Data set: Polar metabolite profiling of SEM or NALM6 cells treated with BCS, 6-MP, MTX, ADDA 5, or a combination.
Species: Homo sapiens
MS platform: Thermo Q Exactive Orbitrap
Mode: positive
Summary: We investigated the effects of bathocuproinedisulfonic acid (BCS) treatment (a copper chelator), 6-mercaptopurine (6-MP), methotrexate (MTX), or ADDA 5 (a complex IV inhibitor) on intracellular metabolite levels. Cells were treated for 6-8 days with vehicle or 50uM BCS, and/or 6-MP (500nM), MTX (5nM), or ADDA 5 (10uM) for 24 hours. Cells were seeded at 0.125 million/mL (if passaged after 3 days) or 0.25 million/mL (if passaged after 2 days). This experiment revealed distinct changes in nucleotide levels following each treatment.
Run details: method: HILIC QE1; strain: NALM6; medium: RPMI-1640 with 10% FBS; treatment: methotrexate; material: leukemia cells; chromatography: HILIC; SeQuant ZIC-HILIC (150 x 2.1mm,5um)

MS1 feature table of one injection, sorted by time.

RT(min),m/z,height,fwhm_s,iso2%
11.06,123.079,1.0e5,15,-
11.06,110.071,9.4e4,108,-
11.06,194.030,8.6e4,8,-
11.06,323.046,7.2e4,8,-
11.06,244.088,6.5e4,36,-
11.06,100.039,6.4e4,33,-
11.08,157.988,1.9e5,18,-
11.08,124.051,1.9e5,21,-
11.08,254.061,9.2e4,18,-
11.08,206.066,6.7e4,13,-
11.08,170.092,6.5e4,104,-
11.08,159.076,5.0e4,89,-
11.11,307.077,8.1e5,16,-
11.11,236.051,2.1e5,16,-
11.11,237.196,6.1e4,62,-
11.11,140.070,4.3e4,29,-
11.14,211.002,8.4e4,16,-
11.14,226.974,7.5e4,19,-
11.14,445.177,6.7e4,106,-
11.14,172.071,6.3e4,18,-
11.14,97.076,5.7e4,13,-
11.14,376.005,5.5e4,13,-
11.14,118.065,5.5e4,16,-
11.14,113.034,5.4e4,36,-
11.14,397.202,4.7e4,13,-
11.17,95.060,2.8e5,70,-
11.19,181.090,2.3e5,49,-
11.19,88.112,1.1e5,92,-
11.19,618.073,9.1e4,28,-
11.19,706.367,8.3e4,10,-
11.19,265.066,7.9e4,13,-
11.19,157.080,6.3e4,36,-
11.19,522.251,6.2e4,96,-
11.19,351.103,5.4e4,28,-
11.19,477.082,5.1e4,36,-
11.19,354.987,5.1e4,18,-
11.19,269.037,5.0e4,13,-
11.19,226.159,4.5e4,13,-
11.22,444.031,2.1e5,16,-
11.22,380.093,9.2e4,15,-
11.22,165.069,7.4e4,16,-
11.22,127.086,5.6e4,21,-
11.22,333.055,5.4e4,13,-
11.22,214.180,5.2e4,21,-
11.22,164.034,4.8e4,20,-
11.22,166.086,4.5e4,15,-
11.25,590.089,1.4e5,11,-
11.25,467.114,6.1e4,20,-
11.25,203.150,5.3e4,13,-
11.25,168.076,4.7e4,13,-
11.25,188.128,4.4e4,10,-
11.27,706.081,7.2e4,21,-
11.27,271.095,5.1e4,18,-
11.30,277.102,1.2e5,13,-
11.30,163.058,6.1e4,36,-
11.30,134.966,5.4e4,10,-
11.33,144.065,3.4e5,59,-
11.33,126.055,2.7e5,75,-
11.33,176.103,2.4e5,92,-
11.33,267.118,1.2e5,20,-
11.33,178.071,8.4e4,49,-
11.33,475.082,7.2e4,21,-
11.33,165.029,5.7e4,41,-
11.33,238.089,5.4e4,15,-
11.33,84.064,4.8e4,6,-
11.33,229.081,4.7e4,15,-
11.36,454.096,1.0e5,15,-
11.36,227.183,4.1e4,15,-
11.36,202.143,3.6e4,11,-
11.38,72.068,3.2e5,23,-
11.38,452.245,8.0e4,28,-
11.38,142.938,7.5e4,10,-
11.38,123.091,5.5e4,26,-
11.38,151.096,5.4e4,49,-
11.38,313.117,5.3e4,31,-
11.38,136.075,4.9e4,33,-
11.41,178.159,5.9e4,111,-
11.44,263.087,3.4e5,16,-
11.44,249.071,2.6e5,13,-
11.44,245.076,1.9e5,13,-
11.44,190.118,1.6e5,37,-
11.44,362.071,6.8e4,24,-
11.44,537.190,6.6e4,88,-
11.44,183.040,5.7e4,31,-
11.44,208.060,5.6e4,31,-
11.44,399.346,5.5e4,8,-
11.44,101.066,5.3e4,18,-
11.44,118.065,4.9e4,13,-
11.44,88.021,4.5e4,15,-
11.44,128.107,3.8e4,15,-
11.46,416.985,7.0e4,28,-
11.46,156.138,5.8e4,65,-
11.46,137.059,5.6e4,23,-
11.46,180.029,4.1e4,13,-
11.49,828.255,1.5e5,33,-
11.49,320.108,1.0e5,16,-
11.49,284.060,7.8e4,16,-
11.49,206.083,7.5e4,63,-
11.49,205.086,6.5e4,20,-
11.49,529.971,5.7e4,21,-
